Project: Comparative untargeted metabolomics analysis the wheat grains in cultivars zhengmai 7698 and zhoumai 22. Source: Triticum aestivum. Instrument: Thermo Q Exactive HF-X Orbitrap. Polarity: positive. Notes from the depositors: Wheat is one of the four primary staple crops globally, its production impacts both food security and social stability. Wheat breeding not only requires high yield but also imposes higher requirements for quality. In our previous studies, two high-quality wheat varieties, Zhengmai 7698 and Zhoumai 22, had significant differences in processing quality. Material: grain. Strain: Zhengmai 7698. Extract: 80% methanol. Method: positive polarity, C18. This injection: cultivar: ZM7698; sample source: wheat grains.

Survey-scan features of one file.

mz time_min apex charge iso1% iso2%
479.3126 11.00 4.6e6 1 42 -
838.8381 11.00 4.4e6 - - -
719.4625 11.00 4.0e6 1 64 -
655.4673 11.01 1.2e7 1 51 21
920.4606 11.01 8.9e6 1 53 -
864.6530 11.01 8.6e6 1 59 -
733.5550 11.01 8.3e6 - - -
1480.0368 11.01 7.9e6 1 71 -
988.4479 11.01 4.6e6 - - -
932.7017 11.01 3.7e6 - - -
1402.9688 11.02 2.5e7 1 93 46
995.5911 11.02 1.0e7 1 71 21
685.4900 11.02 7.7e6 - - -
702.5059 11.02 6.5e6 - - -
561.4873 11.02 5.5e6 1 32 -
833.5810 11.02 4.4e6 - - -
1109.7317 11.02 4.1e6 1 76 -
1310.8130 11.02 3.9e6 1 39 -
144.6567 11.02 3.5e6 - - -
639.5443 11.03 7.2e6 - - -
641.4400 11.03 5.3e6 1 37 -
104.3991 11.04 2.1e7 - - -
626.3848 11.04 3.4e6 - - -
811.6035 11.05 1.7e7 - - -
740.5994 11.05 5.1e6 - - -
1309.8081 11.05 4.2e6 - - -
647.3631 11.06 1.9e7 1 44 13
104.3996 11.06 1.6e7 - - -
104.5092 11.06 1.2e7 - - -
349.3098 11.06 1.0e7 1 33 -
934.6455 11.06 9.3e6 1 53 -
645.4699 11.07 1.9e7 1 40 -
586.5164 11.07 1.3e7 1 34 -
104.5115 11.07 8.8e6 - - -
951.7253 11.07 8.4e6 - - -
1256.0029 11.07 7.1e6 1 95 -
707.4821 11.07 7.0e6 - - -
625.3815 11.07 6.6e6 - - -
931.6982 11.07 6.6e6 - - -
955.5743 11.07 6.4e6 1 56 25
